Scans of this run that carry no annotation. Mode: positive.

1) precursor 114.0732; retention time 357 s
strong (>30%): 72.9371 90.9476
medium (5-30%): 72.0807 73.0467 91.0572 108.9581

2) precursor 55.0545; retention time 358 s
strong (>30%): 53.0389 55.0545
medium (5-30%): 53.0025

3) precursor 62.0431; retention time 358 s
strong (>30%): 62.0432
weak (<5%): 57.0381 57.7760 60.4230

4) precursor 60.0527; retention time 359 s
strong (>30%): 60.0527
weak (<5%): 54.0059

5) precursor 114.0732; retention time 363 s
strong (>30%): 72.9371 90.9476
medium (5-30%): 72.0808 73.0467 91.0572 108.9581

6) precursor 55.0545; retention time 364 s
strong (>30%): 53.0389 55.0545
medium (5-30%): 53.0025
weak (<5%): 51.0232

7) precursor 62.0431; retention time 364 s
strong (>30%): 62.0431
weak (<5%): 58.6258

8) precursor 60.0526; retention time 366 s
strong (>30%): 60.0527
weak (<5%): 54.0058

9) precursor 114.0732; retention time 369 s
strong (>30%): 72.9371 90.9476
medium (5-30%): 72.0808 73.0467 91.0572 108.9581

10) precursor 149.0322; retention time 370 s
strong (>30%): 89.9397 107.9504 121.0283 125.9608 130.9662
medium (5-30%): 63.0747 72.9368 85.0478 85.9016 105.0333 121.0397

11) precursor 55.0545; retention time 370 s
strong (>30%): 53.0389 55.0545
medium (5-30%): 53.0025

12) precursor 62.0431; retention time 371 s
strong (>30%): 62.0432
weak (<5%): 53.8042 53.9043

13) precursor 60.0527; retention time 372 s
strong (>30%): 60.0527
weak (<5%): 54.0059

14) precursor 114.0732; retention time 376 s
strong (>30%): 72.9371 90.9476
medium (5-30%): 72.0808 73.0467 91.0572 108.9582

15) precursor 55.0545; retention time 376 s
strong (>30%): 53.0389 55.0545
medium (5-30%): 53.0025

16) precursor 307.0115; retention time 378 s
strong (>30%): 84.0443 307.0118
medium (5-30%): 216.9904 282.0166
weak (<5%): 223.0021 241.9857

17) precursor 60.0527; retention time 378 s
strong (>30%): 60.0527
weak (<5%): 54.0058

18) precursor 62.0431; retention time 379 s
strong (>30%): 62.0432
weak (<5%): 59.5213

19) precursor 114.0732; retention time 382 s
strong (>30%): 72.9370 90.9475
medium (5-30%): 73.0467 91.0572 108.9581
weak (<5%): 72.0807

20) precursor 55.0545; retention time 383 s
strong (>30%): 53.0389 55.0545
medium (5-30%): 53.0025
weak (<5%): 51.0233

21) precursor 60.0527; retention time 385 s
strong (>30%): 60.0527
weak (<5%): 54.0058

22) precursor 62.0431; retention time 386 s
strong (>30%): 62.0320 62.0368 62.0431

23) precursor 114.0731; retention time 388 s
strong (>30%): 72.9370 90.9475
medium (5-30%): 73.0467 91.0572 108.9581
weak (<5%): 72.0807

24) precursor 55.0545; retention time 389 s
strong (>30%): 53.0389 55.0545
medium (5-30%): 53.0025

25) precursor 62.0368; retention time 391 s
strong (>30%): 62.0369
medium (5-30%): 50.3663 52.0952 52.1733

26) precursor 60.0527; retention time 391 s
strong (>30%): 60.0446 60.0527 60.0809

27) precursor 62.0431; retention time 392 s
strong (>30%): 62.0432
weak (<5%): 50.8338

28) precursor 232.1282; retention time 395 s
strong (>30%): 185.1198 232.1315
medium (5-30%): 139.0951 167.1093 168.0913 214.1171 215.1028
weak (<5%): 174.1275 186.0753

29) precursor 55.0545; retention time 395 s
strong (>30%): 53.0389 55.0545
medium (5-30%): 53.0025

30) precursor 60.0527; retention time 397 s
strong (>30%): 60.0527
weak (<5%): 54.0058

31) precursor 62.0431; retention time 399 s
strong (>30%): 62.0432
weak (<5%): 50.4092 53.0572 54.5737 59.3890

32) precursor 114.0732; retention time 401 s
strong (>30%): 72.9370 90.9476
medium (5-30%): 72.0807 73.0467 91.0572 108.9581

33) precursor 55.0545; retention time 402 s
strong (>30%): 53.0389 55.0545
medium (5-30%): 53.0025

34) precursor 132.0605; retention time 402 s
strong (>30%): 72.9371 86.0963
medium (5-30%): 90.9476 108.9583 113.9635 124.0489 132.0600

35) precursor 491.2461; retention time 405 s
strong (>30%): 491.2466
medium (5-30%): 169.0961 222.1596 240.1703 306.1281
weak (<5%): 151.8557 255.0457 299.9682 394.9026

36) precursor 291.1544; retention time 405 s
strong (>30%): 84.0807 130.0862 245.1492 249.1441 273.1432
medium (5-30%): 126.0910 173.1282 174.1127 174.1318 184.1327 186.1121 215.1385 227.1389 228.1225

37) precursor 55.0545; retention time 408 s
strong (>30%): 53.0389 55.0545
medium (5-30%): 53.0025
weak (<5%): 51.0231

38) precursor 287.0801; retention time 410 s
strong (>30%): 241.1176 287.0802
medium (5-30%): 173.0377 223.1071
weak (<5%): 84.0807 178.0861 200.0488 209.1276 269.1146 269.1491

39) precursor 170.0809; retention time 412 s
strong (>30%): 84.0443 124.0756 142.0862 170.0790
medium (5-30%): 81.0447 96.0807 122.0711 123.0789

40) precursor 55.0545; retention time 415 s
strong (>30%): 53.0389 55.0545
medium (5-30%): 53.0025
weak (<5%): 51.0232

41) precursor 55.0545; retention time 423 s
strong (>30%): 53.0389 55.0545
medium (5-30%): 53.0025

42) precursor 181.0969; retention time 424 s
strong (>30%): 166.0734 181.0971
medium (5-30%): 57.0701 125.0707
weak (<5%): 165.0653

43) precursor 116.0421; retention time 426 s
strong (>30%): 70.0651
medium (5-30%): 56.9650 74.9375 92.9480
weak (<5%): 110.9583

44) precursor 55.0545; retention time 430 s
strong (>30%): 53.0389 55.0545
medium (5-30%): 53.0025

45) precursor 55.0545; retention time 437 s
strong (>30%): 53.0389 55.0545
medium (5-30%): 53.0025
weak (<5%): 51.0233

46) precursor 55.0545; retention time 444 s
strong (>30%): 53.0389 55.0545
medium (5-30%): 53.0025
weak (<5%): 51.0232

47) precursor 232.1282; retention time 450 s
strong (>30%): 185.1199 232.1299
medium (5-30%): 128.0706 139.0953 168.0933 214.1436

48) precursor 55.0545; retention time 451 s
strong (>30%): 53.0389 55.0545
medium (5-30%): 53.0025

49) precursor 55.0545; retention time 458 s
strong (>30%): 53.0389 55.0545
medium (5-30%): 53.0025

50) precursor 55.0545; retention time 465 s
strong (>30%): 53.0389 55.0545
medium (5-30%): 53.0025

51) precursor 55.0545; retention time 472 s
strong (>30%): 53.0389 55.0545
medium (5-30%): 53.0025
weak (<5%): 51.0233

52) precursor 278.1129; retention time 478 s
strong (>30%): 146.0600 214.0974 232.1093 260.1031 261.0865
medium (5-30%): 59.0606 88.0393 105.0661 174.0545 214.0497 215.0813 219.1074 231.0769 260.0568

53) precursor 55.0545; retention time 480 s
strong (>30%): 53.0389 55.0545
medium (5-30%): 53.0025

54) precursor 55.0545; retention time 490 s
strong (>30%): 53.0389 55.0545
medium (5-30%): 53.0025
weak (<5%): 51.0232

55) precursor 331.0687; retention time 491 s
strong (>30%): 203.0222 221.0327 331.0693
medium (5-30%): 185.0111 285.1446
weak (<5%): 84.0806 129.1021 245.0693

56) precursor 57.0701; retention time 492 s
strong (>30%): 53.0025

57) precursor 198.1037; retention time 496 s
strong (>30%): 154.0866 198.1038
medium (5-30%): 125.0884 153.1108 155.0899 180.0932

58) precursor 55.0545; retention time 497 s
strong (>30%): 53.0389 55.0545
medium (5-30%): 53.0025

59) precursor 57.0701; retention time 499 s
strong (>30%): 53.0026

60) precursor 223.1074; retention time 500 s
strong (>30%): 120.0806 145.0758 166.0861 173.0709 174.0788 177.1020 205.0975 223.1093
medium (5-30%): 84.0806 163.0750 175.0863 190.0732 194.0809 195.0766

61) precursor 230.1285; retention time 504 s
strong (>30%): 95.0602 112.0868 121.0645 230.1302
medium (5-30%): 83.0854 86.0962 91.0542 110.0599 120.0807 126.0908 184.0421 212.0929 212.1184
weak (<5%): 184.0956

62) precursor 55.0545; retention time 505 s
strong (>30%): 53.0389 55.0545
medium (5-30%): 53.0025
weak (<5%): 51.0232

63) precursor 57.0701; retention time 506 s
strong (>30%): 53.0025
medium (5-30%): 55.0546

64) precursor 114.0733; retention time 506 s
strong (>30%): 72.9371 90.9476 91.0572
medium (5-30%): 72.0808 73.0468 108.9582
weak (<5%): 68.0496

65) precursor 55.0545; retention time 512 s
strong (>30%): 53.0389 55.0545
medium (5-30%): 53.0025

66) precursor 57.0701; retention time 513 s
strong (>30%): 53.0025

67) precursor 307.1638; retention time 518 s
strong (>30%): 307.1647
medium (5-30%): 84.0806 86.0963 210.1090 289.1531
weak (<5%): 70.0650 114.0547 130.0860 146.0599 181.0967 182.0813 247.0598 261.0867 289.1178

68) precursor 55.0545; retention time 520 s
strong (>30%): 53.0389 55.0545
medium (5-30%): 53.0025

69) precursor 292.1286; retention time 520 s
strong (>30%): 188.0704 205.0968
medium (5-30%): 60.0446 70.0651 84.0807 115.0502 116.0707 128.0701 130.0651 132.0806 245.0914 246.0760 246.1232 274.1093

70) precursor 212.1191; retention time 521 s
strong (>30%): 168.1022 212.1198
medium (5-30%): 167.1264
weak (<5%): 70.0651 139.1042 142.1056 165.1110 166.0609 166.0858 166.1192 170.0999 194.0811

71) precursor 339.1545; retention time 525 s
strong (>30%): 72.0808 84.0807 96.0444 116.0705 124.0756 140.0340 234.1246 240.1084 275.1385 280.1292 293.1484 303.1332 321.1434
medium (5-30%): 70.0648

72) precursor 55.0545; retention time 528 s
strong (>30%): 53.0389 55.0545
medium (5-30%): 53.0025
weak (<5%): 51.0233

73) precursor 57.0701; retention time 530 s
strong (>30%): 53.0025

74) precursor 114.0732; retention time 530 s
strong (>30%): 72.9371 90.9476 91.0572
medium (5-30%): 72.0808 73.0467 108.9581

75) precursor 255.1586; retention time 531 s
strong (>30%): 177.1272 219.1374 237.1471 255.1560
medium (5-30%): 121.1012 149.0964 149.1324 159.1164 173.1324 179.1065 191.1431 201.1273 209.1286 209.1533

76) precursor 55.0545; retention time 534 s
strong (>30%): 53.0389 55.0545
medium (5-30%): 53.0025
weak (<5%): 51.0233

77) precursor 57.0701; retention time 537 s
strong (>30%): 53.0024
medium (5-30%): 55.0545

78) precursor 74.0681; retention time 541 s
strong (>30%): 56.0578
medium (5-30%): 56.0497 57.0337 59.5213 60.5200 68.5263 71.0291 74.0680
weak (<5%): 53.8526 58.9977 69.5249

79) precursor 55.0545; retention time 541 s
strong (>30%): 53.0389 55.0545
medium (5-30%): 53.0025
weak (<5%): 51.0233

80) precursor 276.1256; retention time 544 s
strong (>30%): 135.0804 163.0751 181.0856 199.0961 259.0992 276.1240
medium (5-30%): 93.0698 121.0645 134.0809 153.0906 176.0704 241.0897 258.1690 259.0731

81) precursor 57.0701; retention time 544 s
strong (>30%): 53.0024

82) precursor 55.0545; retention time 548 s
strong (>30%): 53.0389 55.0545
medium (5-30%): 53.0025

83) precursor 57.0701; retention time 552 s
strong (>30%): 53.0025

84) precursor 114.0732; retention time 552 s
strong (>30%): 72.9370 90.9475 91.0572
medium (5-30%): 72.0807 73.0467 108.9582
weak (<5%): 68.0495

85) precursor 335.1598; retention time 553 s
strong (>30%): 275.1383 317.1486 335.1631
medium (5-30%): 116.0703 142.0864 153.0180 192.1015 229.1543 257.1276 271.0227 276.1231 302.1612 307.1285 317.1125

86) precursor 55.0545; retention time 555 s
strong (>30%): 53.0389 55.0545
medium (5-30%): 53.0025

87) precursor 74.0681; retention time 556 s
strong (>30%): 56.0578
medium (5-30%): 56.0498 57.0337 59.5213 68.5264 69.5251 71.0291 71.5294 74.0678
weak (<5%): 55.8204 57.0450 62.3668

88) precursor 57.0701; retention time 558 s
strong (>30%): 53.0024

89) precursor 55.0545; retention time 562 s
strong (>30%): 53.0389 55.0545
medium (5-30%): 53.0025
weak (<5%): 51.0231

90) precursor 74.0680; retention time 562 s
strong (>30%): 56.0498 56.0579 74.0679
medium (5-30%): 57.0337 59.5214 60.0217 60.5199 68.5266 69.0269 69.5252 71.0291 71.5298
weak (<5%): 62.0900 63.7253

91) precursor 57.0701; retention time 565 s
strong (>30%): 53.0025

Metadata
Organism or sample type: Homo sapiens
Extract: wet
Method: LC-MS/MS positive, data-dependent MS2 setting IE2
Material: stool
Treatment: omnivore diet
Study: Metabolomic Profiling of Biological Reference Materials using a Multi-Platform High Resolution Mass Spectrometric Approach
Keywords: Metabolomics, Biofluid
MassIVE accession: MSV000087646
